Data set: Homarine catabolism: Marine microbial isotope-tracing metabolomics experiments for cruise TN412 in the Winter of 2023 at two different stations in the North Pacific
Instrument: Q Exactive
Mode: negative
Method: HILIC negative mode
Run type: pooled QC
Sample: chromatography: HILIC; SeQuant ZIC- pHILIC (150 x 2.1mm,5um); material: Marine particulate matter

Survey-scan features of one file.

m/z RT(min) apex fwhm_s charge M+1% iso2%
74.993 14.77 1.0e6 158 - - -
61.987 14.81 1.3e6 4 - - -
90.970 14.84 1.4e6 134 - - -
94.979 14.87 1.1e6 11 - - -
121.051 14.87 5.8e5 23 - - -
83.024 14.91 2.4e6 8 - - -
107.035 14.91 2.3e6 21 1 4 -
106.040 14.93 9.6e6 22 1 6 1
109.040 14.93 2.3e6 21 - - -
122.035 14.93 6.2e5 21 - - -
90.009 14.93 5.0e5 14 - - -
157.051 14.93 4.8e5 14 - - -
62.996 14.95 5.1e6 235 - - -
118.941 14.95 1.9e6 7 - - -
65.013 14.95 1.2e6 19 - - -
68.013 14.95 1.1e6 19 - - -
145.051 14.96 1.1e6 19 - - -
136.051 14.96 6.7e5 22 - - -
130.040 14.96 6.5e5 15 - - -
110.035 14.96 5.9e5 9 - - -
97.958 15.02 8.0e6 14 - - -
79.956 15.02 5.2e6 16 - - -
330.842 15.02 1.8e6 18 - - -
81.952 15.02 4.8e5 16 - - -
96.959 15.04 1.0e9 17 1 0 4
194.927 15.04 1.3e8 17 1 0 9
216.909 15.04 4.7e6 22 - - -
314.865 15.04 3.2e6 18 1 18 -
292.895 15.04 1.0e6 13 - - -
100.959 15.04 5.2e5 13 - - -
218.905 15.04 4.8e5 7 - - -
61.995 15.05 7.4e6 227 - - -
314.877 15.05 7.8e5 14 - - -
96.976 15.07 1.8e6 18 - - -
97.206 15.07 1.0e6 17 - - -
96.712 15.07 9.4e5 11 - - -
95.951 15.07 5.9e5 21 - - -
316.861 15.08 9.0e5 17 - - -
97.009 15.10 1.6e6 13 - - -
80.964 15.10 6.3e5 61 - - -
61.017 15.10 5.6e5 18 - - -
61.995 15.11 6.1e6 4 - - -
195.926 15.11 2.2e6 15 - - -
107.035 15.14 3.8e6 7 - - -
132.056 15.14 1.9e6 6 - - -
176.997 15.14 1.8e6 5 - - -
176.916 15.14 1.5e6 17 - - -
145.051 15.14 1.2e6 7 - - -
130.040 15.14 1.2e6 5 - - -
131.035 15.14 1.1e6 5 - - -
120.056 15.14 1.1e6 7 - - -
105.045 15.14 9.7e5 8 - - -
118.040 15.14 8.5e5 6 - - -
90.009 15.14 7.5e5 5 - - -
107.043 15.14 6.6e5 13 - - -
159.067 15.14 6.4e5 4 - - -
157.051 15.14 5.5e5 4 - - -
232.874 15.16 5.3e5 26 - - -
156.012 15.17 4.6e6 813 - - -
216.897 15.17 9.1e5 26 - - -
94.980 15.19 1.2e6 37 - - -
213.078 15.21 3.5e6 821 - - -
61.001 15.24 6.8e5 34 - - -
171.067 15.27 6.9e5 8 - - -
93.008 15.27 5.1e5 21 - - -
133.051 15.27 5.0e5 11 - - -
152.917 15.28 8.8e5 33 - - -
123.055 15.28 5.0e5 27 - - -
106.040 15.30 1.1e7 12 - - -
83.024 15.30 2.8e6 10 - - -
109.040 15.30 2.6e6 10 - - -
91.029 15.30 1.7e6 29 - - -
65.013 15.30 1.6e6 22 - - -
136.939 15.30 1.1e6 35 - - -
68.013 15.30 9.6e5 24 - - -
121.051 15.30 8.3e5 11 - - -
148.051 15.30 8.1e5 11 - - -
136.051 15.30 7.1e5 11 - - -
122.035 15.30 7.0e5 11 - - -
107.024 15.30 6.4e5 9 - - -
81.045 15.30 6.2e5 29 - - -
134.035 15.30 6.1e5 27 - - -
108.019 15.30 5.1e5 11 - - -
95.024 15.30 4.8e5 27 - - -
61.987 15.36 1.3e6 35 - - -
92.024 15.36 1.0e6 25 - - -
66.009 15.36 8.7e5 11 - - -
107.043 15.36 6.0e5 7 - - -
118.941 15.38 1.9e6 11 - - -
103.998 15.44 6.1e5 21 - - -
61.017 15.51 7.6e5 5 - - -
61.987 15.57 1.2e6 6 - - -
88.987 15.62 1.3e6 12 - - -
132.056 15.65 1.4e6 9 - - -
82.029 15.65 7.1e5 6 - - -
122.035 15.65 6.8e5 3 - - -
82.040 15.65 6.4e5 6 - - -
163.062 15.65 5.1e5 14 - - -
132.056 15.78 4.9e5 7 - - -
83.024 15.86 8.9e5 20 - - -
94.979 16.02 8.7e5 58 - - -
61.987 16.19 1.2e6 11 - - -
61.987 16.34 1.1e6 6 - - -
82.040 16.34 5.1e5 53 - - -
106.040 16.35 7.7e6 51 - - -
107.035 16.35 2.3e6 50 1 4 -
91.029 16.35 1.5e6 43 - - -
65.013 16.35 1.3e6 35 1 3 -
132.056 16.35 1.2e6 33 1 8 -
92.024 16.35 9.5e5 21 - - -
145.051 16.35 8.6e5 20 - - -
148.051 16.35 7.5e5 18 - - -
136.051 16.35 7.1e5 49 - - -
122.035 16.35 6.8e5 25 - - -
120.056 16.35 6.6e5 51 - - -
105.045 16.35 6.5e5 10 - - -
121.051 16.35 6.5e5 37 1 7 -
66.009 16.35 6.3e5 24 - - -
130.040 16.35 5.9e5 13 - - -
134.035 16.35 5.6e5 25 - - -
163.062 16.35 5.1e5 25 - - -
133.051 16.35 4.9e5 18 - - -
118.040 16.37 5.2e5 12 - - -
61.987 16.40 1.2e6 6 - - -
131.035 16.42 7.2e5 25 - - -
105.045 16.42 6.6e5 4 - - -
81.045 16.42 5.6e5 32 - - -
82.029 16.48 5.7e5 44 - - -
94.979 16.57 8.2e5 15 - - -
61.987 16.76 1.1e6 6 - - -
61.987 16.84 1.0e6 4 - - -
94.979 16.87 8.0e5 74 - - -
83.024 16.93 1.9e6 52 - - -
68.013 16.93 8.9e5 52 - - -
91.029 16.95 1.1e6 8 - - -
105.045 17.02 5.6e5 23 - - -
116.927 17.13 9.0e5 58 - - -
61.987 17.15 1.1e6 15 - - -
91.029 17.16 1.5e6 24 - - -
132.056 17.16 1.1e6 33 - - -
121.051 17.16 5.7e5 21 - - -
96.959 17.20 6.4e5 8 - - -
61.987 17.34 1.2e6 10 - - -
96.959 17.34 5.6e5 19 - - -
61.987 17.67 1.0e6 13 - - -
116.927 17.70 1.6e6 14 - - -
61.987 18.00 1.2e6 15 - - -
94.979 18.05 7.0e5 23 - - -
132.056 18.09 8.3e5 22 - - -
61.987 18.25 9.5e5 5 - - -
61.987 18.31 9.2e5 5 - - -
132.056 18.33 1.0e6 16 - - -
105.045 18.33 5.1e5 20 - - -
94.979 18.55 6.9e5 24 - - -
132.056 18.58 9.2e5 30 - - -
61.987 18.59 1.0e6 26 - - -
116.927 18.61 5.1e5 24 - - -
74.993 18.66 1.1e6 385 - - -
61.987 18.92 9.6e5 19 - - -
116.927 19.09 5.8e5 42 - - -
145.051 19.11 7.8e5 29 - - -
105.045 19.11 5.4e5 37 - - -
158.925 19.11 4.9e5 12 - - -
238.892 19.12 1.9e6 12 - - -
61.987 19.12 9.6e5 8 - - -
118.941 19.12 6.6e5 12 - - -
83.024 19.17 2.3e6 42 - - -
65.013 19.17 1.1e6 77 - - -
68.013 19.17 1.1e6 56 1 4 -
82.029 19.17 6.2e5 42 1 6 -
81.045 19.17 4.8e5 101 - - -
109.040 19.19 2.0e6 39 - - -
107.035 19.19 2.0e6 27 - - -
132.056 19.19 9.9e5 27 - - -
92.024 19.19 8.3e5 78 1 5 -
122.035 19.19 6.2e5 37 1 7 -
66.009 19.19 6.1e5 18 - - -
131.035 19.19 6.0e5 26 1 7 -
122.035 19.47 5.0e5 19 - - -
61.987 19.53 8.6e5 23 - - -
136.051 19.56 5.8e5 53 1 10 -
120.056 19.56 5.3e5 73 1 8 -
94.979 19.59 6.6e5 28 - - -
94.979 19.78 5.7e5 23 - - -
61.987 19.91 9.5e5 7 - - -
61.987 20.16 8.6e5 10 - - -
61.017 20.17 5.4e5 7 - - -
61.987 20.20 8.4e5 10 - - -
212.075 20.41 3.3e7 821 - - -
214.071 20.41 1.7e6 820 - - -
61.987 20.41 8.7e5 5 - - -
122.035 20.41 5.9e5 28 1 7 5
132.056 20.42 8.7e5 42 - - -
136.051 20.42 5.6e5 9 1 9 -
61.987 20.48 9.7e5 15 - - -
61.017 20.59 5.9e5 5 - - -
94.979 20.65 5.2e5 21 - - -
132.056 20.67 7.4e5 8 - - -
61.987 20.73 8.2e5 12 - - -
122.035 20.76 6.3e5 23 - - -
